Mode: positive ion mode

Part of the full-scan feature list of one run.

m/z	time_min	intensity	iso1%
415.195	6.48	3.8e3	-
948.068	6.48	3.1e3	62
426.570	6.49	1.4e4	-
460.500	6.49	1.2e4	-
897.557	6.49	1.2e4	52
870.490	6.49	1.0e4	43
230.638	6.49	8.7e3	46
451.212	6.49	6.5e3	-
852.476	6.49	5.0e3	46
709.953	6.49	5.0e3	92
510.785	6.49	4.4e3	56
675.915	6.49	3.6e3	84
345.167	6.49	3.3e3	-
399.225	6.49	3.1e3	-
474.230	6.49	2.1e4	-
260.658	6.49	2.0e4	-
494.217	6.49	1.2e4	31
476.747	6.49	1.1e4	-
239.636	6.49	1.1e4	-
694.888	6.49	8.5e3	72
479.802	6.49	5.7e3	-
257.601	6.50	8.3e3	30
240.622	6.50	4.2e3	-
468.759	6.50	4.1e3	-
935.513	6.50	3.5e3	-
506.273	6.50	1.3e4	-
280.098	6.51	5.9e3	-
539.240	6.52	8.6e3	28
530.322	6.52	7.8e3	31
323.132	6.52	3.4e3	-
548.370	6.52	1.4e4	26
327.289	6.52	1.0e4	19
564.297	6.52	8.5e3	24
544.233	6.52	4.1e3	-
644.260	6.52	3.5e3	-
443.252	6.52	3.5e3	-
563.302	6.53	4.0e3	-
268.653	6.53	3.3e3	-
303.232	6.53	3.1e3	-
629.315	6.53	1.3e4	23
305.662	6.53	1.0e4	37
498.230	6.53	7.1e3	-
570.353	6.53	5.3e3	25
625.391	6.53	5.0e3	-
319.136	6.53	3.8e3	33
581.306	6.54	1.0e4	26
780.546	6.54	4.8e3	-
363.318	6.54	3.3e3	-
621.296	6.54	6.5e3	-
300.992	6.54	6.2e3	-
61.008	6.54	4.8e3	-
400.304	6.54	4.2e3	-
275.158	6.54	4.1e3	-
359.295	6.54	3.5e3	-
444.331	6.55	1.6e4	-
519.260	6.55	7.2e3	-
637.265	6.55	7.1e3	28
301.609	6.55	4.2e3	-
489.280	6.55	1.3e4	-
490.285	6.55	7.8e3	-
406.273	6.56	1.1e4	18
790.553	6.56	5.5e3	40
399.176	6.56	5.4e3	-
508.300	6.56	3.3e3	-
361.234	6.56	1.5e4	-
411.094	6.56	1.0e4	37
533.388	6.56	8.5e3	19
289.661	6.56	6.3e3	-
112.978	6.56	6.1e3	-
301.140	6.56	4.8e3	-
562.245	6.56	4.3e3	-
371.099	6.56	4.0e3	-
428.336	6.56	3.2e3	-
97.992	6.57	1.9e4	-
274.656	6.57	1.4e4	28
355.069	6.57	3.9e3	33
239.966	6.57	4.5e3	-
128.951	6.57	3.8e3	-
156.041	6.57	3.4e3	-
139.018	6.57	3.3e3	-
123.040	6.58	7.5e3	-
746.526	6.58	4.3e3	35
313.274	6.58	3.5e3	-
225.914	6.58	3.6e3	-
258.130	6.58	3.5e3	-
342.336	6.59	1.6e4	23
125.086	6.59	3.4e3	-
512.308	6.59	1.2e4	57
491.288	6.59	7.2e3	56
702.498	6.59	6.2e3	-
546.338	6.60	9.1e3	-
326.378	6.61	1.3e4	20
518.322	6.61	8.8e3	-
461.228	6.61	5.4e3	-
501.231	6.61	4.7e3	-
658.473	6.62	8.6e3	30
475.298	6.62	6.3e3	61
365.304	6.62	4.4e3	-
494.773	6.62	3.6e3	-
260.621	6.62	3.4e3	-
987.543	6.62	3.3e3	44
465.714	6.62	2.4e4	-
965.566	6.62	2.0e4	46
243.647	6.62	2.0e4	38
441.208	6.62	1.3e4	21
310.310	6.62	1.3e4	22
565.255	6.62	1.1e4	25
502.765	6.62	8.7e3	-
505.320	6.62	7.4e3	51
632.222	6.62	5.8e3	37
733.913	6.62	4.1e3	81
504.806	6.62	4.0e3	-
486.523	6.62	3.9e3	-
482.235	6.63	2.6e4	-
443.250	6.63	2.1e4	-
273.667	6.63	2.0e4	29
725.555	6.63	2.0e4	-
520.234	6.63	1.4e4	43
446.304	6.63	1.2e4	22
244.146	6.63	7.9e3	52
390.276	6.63	7.6e3	24
829.554	6.63	5.6e3	-
927.618	6.63	5.1e3	57
244.648	6.63	4.2e3	32
534.293	6.63	3.5e3	-
532.382	6.63	2.8e4	-
270.609	6.63	1.4e4	25
525.313	6.63	1.1e4	51
592.327	6.63	3.3e3	-
586.326	6.64	9.8e3	-
614.447	6.64	8.7e3	-
548.609	6.64	8.2e3	-
969.558	6.64	5.4e3	42
655.331	6.64	4.7e3	33
867.541	6.64	3.6e3	-
810.593	6.64	3.4e3	-
293.662	6.64	3.0e4	29
272.659	6.64	1.6e4	34
780.543	6.64	8.8e3	-
440.410	6.64	8.3e3	27
504.259	6.64	7.4e3	-
632.324	6.64	6.2e3	32
253.633	6.65	2.3e4	24
468.527	6.65	2.1e4	-
485.786	6.65	6.2e3	17
494.319	6.65	5.8e3	-
285.674	6.65	3.5e3	44
463.213	6.65	1.1e4	-
832.581	6.65	3.5e3	-
552.259	6.65	3.2e3	-
262.637	6.66	4.4e3	-
375.249	6.67	8.4e3	21
473.264	6.67	7.1e3	-
506.810	6.67	4.7e3	-
736.483	6.67	6.9e3	39
617.312	6.67	3.8e3	-
510.585	6.68	2.5e4	-
594.308	6.68	1.5e4	26
309.277	6.68	5.7e3	-
239.969	6.68	4.4e3	-
492.346	6.68	4.0e3	-
526.397	6.68	3.9e3	-
283.661	6.68	7.3e3	-
316.632	6.68	5.7e3	35
406.262	6.68	3.9e3	-
611.297	6.68	3.8e3	-
255.942	6.69	6.0e3	-
217.107	6.69	3.6e3	-
692.457	6.70	7.4e3	33
394.352	6.70	5.8e3	-
150.101	6.70	4.9e3	-
722.505	6.70	3.6e3	43
506.331	6.70	2.9e4	26
343.225	6.70	9.9e3	24
345.195	6.70	8.0e3	20
467.329	6.70	6.4e3	-
267.250	6.70	4.9e3	-
389.219	6.70	4.4e3	-
285.231	6.70	3.9e3	-
366.321	6.70	3.8e3	-
172.112	6.70	3.1e3	-
350.325	6.71	2.6e4	19
252.640	6.71	3.6e3	-
151.096	6.72	1.1e4	-
464.703	6.72	1.8e4	-
273.667	6.72	5.3e3	35
464.814	6.72	3.8e3	-
246.135	6.72	3.8e3	-
632.215	6.72	3.4e3	-
270.605	6.73	5.8e3	-
512.297	6.73	4.9e3	-
465.537	6.73	4.4e3	-
595.318	6.73	4.3e3	27
829.546	6.73	3.6e3	-
280.300	6.73	3.6e3	-
474.294	6.74	1.6e4	26
245.635	6.74	1.4e4	-
447.218	6.74	6.5e3	17
648.430	6.74	5.7e3	39
452.533	6.74	5.5e3	-
